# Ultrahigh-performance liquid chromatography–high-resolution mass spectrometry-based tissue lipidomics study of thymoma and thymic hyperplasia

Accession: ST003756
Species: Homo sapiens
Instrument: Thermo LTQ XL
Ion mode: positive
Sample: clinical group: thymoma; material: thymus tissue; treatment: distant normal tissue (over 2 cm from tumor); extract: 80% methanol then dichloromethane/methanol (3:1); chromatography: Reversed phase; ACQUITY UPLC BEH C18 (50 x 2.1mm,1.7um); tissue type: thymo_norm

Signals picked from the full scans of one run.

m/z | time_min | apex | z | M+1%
667.606 | 14.69 | 7.3e3 | - | -
157.133 | 14.69 | 6.6e3 | - | -
170.066 | 14.70 | 4.4e4 | - | -
384.333 | 14.70 | 2.2e4 | - | -
798.681 | 14.70 | 1.6e4 | 1 | 35
628.599 | 14.70 | 1.2e4 | - | -
429.392 | 14.70 | 1.0e4 | - | -
850.711 | 14.70 | 6.1e3 | 1 | 76
732.590 | 14.70 | 6.1e3 | - | -
708.511 | 14.72 | 7.2e4 | 1 | 39
808.620 | 14.72 | 3.1e4 | - | -
936.732 | 14.72 | 1.0e4 | - | -
951.704 | 14.72 | 6.8e3 | - | -
828.683 | 14.74 | 3.2e4 | - | -
989.956 | 14.74 | 2.0e4 | 1 | 90
906.762 | 14.74 | 1.2e4 | - | -
635.643 | 14.74 | 1.0e4 | - | -
654.616 | 14.74 | 7.2e3 | 1 | 53
958.805 | 14.75 | 2.8e4 | 1 | 64
1136.801 | 14.75 | 1.8e4 | 1 | 69
684.614 | 14.75 | 1.7e4 | - | -
876.727 | 14.75 | 1.4e4 | 1 | 65
429.393 | 14.75 | 1.0e4 | - | -
810.637 | 14.77 | 2.3e4 | 1 | 58
384.357 | 14.77 | 2.2e4 | 1 | 18
429.416 | 14.77 | 1.4e4 | - | -
200.148 | 14.77 | 1.0e4 | - | -
658.648 | 14.77 | 8.4e3 | - | -
980.791 | 14.77 | 6.8e3 | - | -
606.598 | 14.77 | 6.6e3 | - | -
956.790 | 14.78 | 2.7e4 | 1 | 71
902.743 | 14.80 | 6.4e4 | 1 | 57
694.689 | 14.80 | 3.8e4 | 1 | 27
784.621 | 14.80 | 3.0e4 | 1 | 45
789.671 | 14.80 | 1.7e4 | - | -
935.730 | 14.80 | 1.3e4 | - | -
780.634 | 14.80 | 1.1e4 | 1 | 52
384.372 | 14.80 | 1.1e4 | - | -
933.713 | 14.80 | 9.5e3 | 1 | 78
907.697 | 14.80 | 9.0e3 | 1 | 78
881.717 | 14.80 | 7.6e3 | - | -
682.486 | 14.80 | 7.1e3 | - | -
385.341 | 14.80 | 7.1e3 | - | -
923.670 | 14.80 | 6.5e3 | - | -
629.603 | 14.80 | 6.4e3 | - | -
928.759 | 14.82 | 7.0e4 | - | -
931.778 | 14.82 | 6.2e4 | - | -
803.701 | 14.82 | 2.3e4 | 1 | 39
845.680 | 14.82 | 1.3e4 | - | -
816.767 | 14.82 | 1.1e4 | - | -
780.670 | 14.82 | 8.7e3 | - | -
815.812 | 14.83 | 1.3e4 | - | -
787.602 | 14.83 | 6.7e3 | - | -
816.660 | 14.85 | 2.2e4 | - | -
974.748 | 14.85 | 2.0e4 | 1 | 60
667.670 | 14.85 | 1.1e4 | 1 | 40
648.604 | 14.85 | 8.7e3 | 1 | 50
818.661 | 14.85 | 8.3e3 | 1 | 56
860.634 | 14.85 | 7.3e3 | 1 | 58
816.828 | 14.85 | 6.2e3 | - | -
949.688 | 14.85 | 6.0e3 | - | -
656.581 | 14.86 | 4.0e4 | 1 | 38
929.762 | 14.86 | 3.9e4 | - | -
844.677 | 14.86 | 2.7e4 | - | -
674.644 | 14.86 | 1.7e4 | 1 | 30
200.146 | 14.86 | 1.5e4 | - | -
815.575 | 14.86 | 1.4e4 | 1 | 59
815.592 | 14.86 | 1.1e4 | - | -
899.650 | 14.86 | 1.1e4 | - | -
604.601 | 14.86 | 8.7e3 | - | -
429.341 | 14.86 | 8.5e3 | - | -
800.577 | 14.86 | 7.1e3 | - | -
815.445 | 14.86 | 7.0e3 | - | -
721.644 | 14.86 | 6.2e3 | - | -
670.610 | 14.88 | 5.5e4 | 1 | 42
630.618 | 14.88 | 5.0e4 | 1 | 40
885.662 | 14.88 | 4.7e4 | 1 | 59
894.693 | 14.88 | 1.5e4 | 1 | 71
853.653 | 14.88 | 1.4e4 | 1 | 65
764.639 | 14.88 | 1.3e4 | 1 | 52
200.143 | 14.88 | 1.2e4 | - | -
816.790 | 14.88 | 8.7e3 | - | -
1019.644 | 14.88 | 8.2e3 | 1 | 71
816.813 | 14.88 | 7.8e3 | - | -
273.494 | 14.88 | 7.6e3 | - | -
729.543 | 14.88 | 7.2e3 | - | -
966.020 | 14.88 | 6.7e3 | - | -
738.650 | 14.88 | 6.1e3 | - | -
1053.948 | 14.89 | 2.0e4 | 1 | 69
1031.967 | 14.89 | 2.0e4 | 1 | 78
203.928 | 14.89 | 1.6e4 | - | -
686.584 | 14.89 | 1.2e4 | 1 | 60
816.780 | 14.89 | 1.2e4 | - | -
953.649 | 14.89 | 1.1e4 | 1 | 66
827.676 | 14.89 | 9.7e3 | 2 | 136
649.616 | 14.89 | 8.2e3 | - | -
703.526 | 14.89 | 8.2e3 | - | -
644.594 | 14.89 | 7.2e3 | - | -
816.040 | 14.89 | 7.0e3 | - | -
816.742 | 14.91 | 3.1e4 | - | -
711.632 | 14.91 | 2.9e4 | - | -
792.565 | 14.91 | 1.5e4 | - | -
817.732 | 14.91 | 1.4e4 | - | -
624.619 | 14.91 | 1.1e4 | - | -
649.653 | 14.91 | 1.1e4 | - | -
772.273 | 14.91 | 9.9e3 | 1 | 68
816.858 | 14.91 | 8.7e3 | - | -
204.179 | 14.91 | 8.4e3 | - | -
896.709 | 14.91 | 7.9e3 | - | -
738.623 | 14.91 | 7.9e3 | - | -
385.340 | 14.91 | 7.8e3 | - | -
816.871 | 14.91 | 7.1e3 | - | -
815.824 | 14.92 | 1.1e4 | - | -
858.717 | 14.92 | 1.0e4 | 1 | 75
922.770 | 14.92 | 9.4e3 | 1 | 57
427.327 | 14.92 | 6.0e3 | - | -
815.784 | 14.94 | 1.9e4 | - | -
338.328 | 14.94 | 1.0e4 | - | -
710.629 | 14.96 | 6.9e4 | - | -
736.644 | 14.96 | 5.4e4 | 1 | 40
834.716 | 14.96 | 1.2e4 | - | -
760.644 | 14.96 | 1.1e4 | 1 | 70
646.648 | 14.96 | 9.5e3 | - | -
687.552 | 14.96 | 9.2e3 | - | -
130.086 | 14.96 | 7.6e3 | - | -
734.628 | 14.97 | 3.6e4 | 1 | 47
860.732 | 14.97 | 2.0e4 | - | -
870.692 | 14.97 | 1.8e4 | 1 | 56
762.660 | 14.97 | 1.7e4 | 1 | 40
828.645 | 14.97 | 1.3e4 | 1 | 46
200.148 | 14.97 | 1.2e4 | - | -
955.777 | 14.97 | 1.1e4 | - | -
800.585 | 14.97 | 6.4e3 | - | -
713.567 | 14.97 | 6.2e3 | - | -
712.635 | 14.97 | 6.0e3 | - | -
482.953 | 14.99 | 2.2e4 | 2 | 50
885.735 | 14.99 | 1.1e4 | - | -
429.351 | 14.99 | 7.4e3 | - | -
906.258 | 15.00 | 1.6e4 | - | -
338.333 | 15.00 | 1.0e4 | - | -
852.646 | 15.00 | 7.7e3 | - | -
919.915 | 15.00 | 6.5e3 | - | -
795.690 | 15.00 | 6.5e3 | - | -
662.644 | 15.02 | 2.2e4 | 1 | 54
927.704 | 15.02 | 7.5e3 | - | -
384.372 | 15.02 | 7.1e3 | - | -
802.632 | 15.03 | 4.6e4 | 1 | 44
907.778 | 15.03 | 3.9e4 | 1 | 32
384.337 | 15.03 | 2.5e4 | - | -
907.260 | 15.03 | 1.5e4 | 1 | 65
938.779 | 15.03 | 1.5e4 | 1 | 76
267.983 | 15.03 | 9.6e3 | - | -
948.784 | 15.03 | 9.1e3 | 1 | 54
815.757 | 15.03 | 7.3e3 | - | -
936.812 | 15.03 | 6.7e3 | - | -
812.697 | 15.05 | 3.6e4 | - | -
884.732 | 15.05 | 1.5e4 | - | -
429.392 | 15.05 | 1.1e4 | - | -
665.692 | 15.05 | 9.9e3 | - | -
121.125 | 15.05 | 6.9e3 | - | -
368.425 | 15.05 | 6.9e3 | - | -
904.713 | 15.05 | 6.4e3 | - | -
910.747 | 15.07 | 2.1e4 | - | -
651.648 | 15.07 | 6.4e3 | - | -
157.134 | 15.07 | 6.1e3 | - | -
880.759 | 15.08 | 1.1e4 | - | -
794.687 | 15.10 | 1.1e4 | - | -
786.657 | 15.10 | 9.2e3 | - | -
863.752 | 15.11 | 1.9e4 | - | -
429.415 | 15.11 | 1.5e4 | - | -
696.613 | 15.11 | 8.1e3 | - | -
962.828 | 15.11 | 7.5e3 | - | -
874.653 | 15.13 | 6.3e4 | 1 | 44
818.719 | 15.13 | 4.6e4 | 1 | 19
836.733 | 15.13 | 1.4e4 | - | -
933.794 | 15.15 | 5.8e4 | 1 | 78
911.732 | 15.15 | 1.6e4 | - | -
878.743 | 15.15 | 1.5e4 | - | -
429.374 | 15.15 | 1.2e4 | - | -
624.628 | 15.15 | 6.8e3 | - | -
636.628 | 15.16 | 2.9e4 | 1 | 49
909.714 | 15.16 | 1.6e4 | 1 | 55
908.792 | 15.16 | 1.5e4 | 1 | 52
384.326 | 15.16 | 8.5e3 | - | -
200.147 | 15.16 | 7.1e3 | - | -
938.748 | 15.16 | 6.4e3 | - | -
831.704 | 15.18 | 1.5e4 | - | -
925.687 | 15.18 | 1.0e4 | 1 | 59
936.762 | 15.18 | 8.9e3 | - | -
906.728 | 15.18 | 7.8e3 | 1 | 85
936.828 | 15.18 | 6.6e3 | - | -
958.806 | 15.20 | 3.1e4 | 1 | 62
960.822 | 15.20 | 2.5e4 | 1 | 66
861.736 | 15.20 | 1.2e4 | - | -
912.735 | 15.20 | 9.0e3 | - | -
982.806 | 15.20 | 7.7e3 | - | -
881.763 | 15.20 | 7.4e3 | - | -
790.670 | 15.20 | 6.5e3 | - | -
111.091 | 15.21 | 2.1e4 | - | -
937.745 | 15.21 | 1.0e4 | - | -
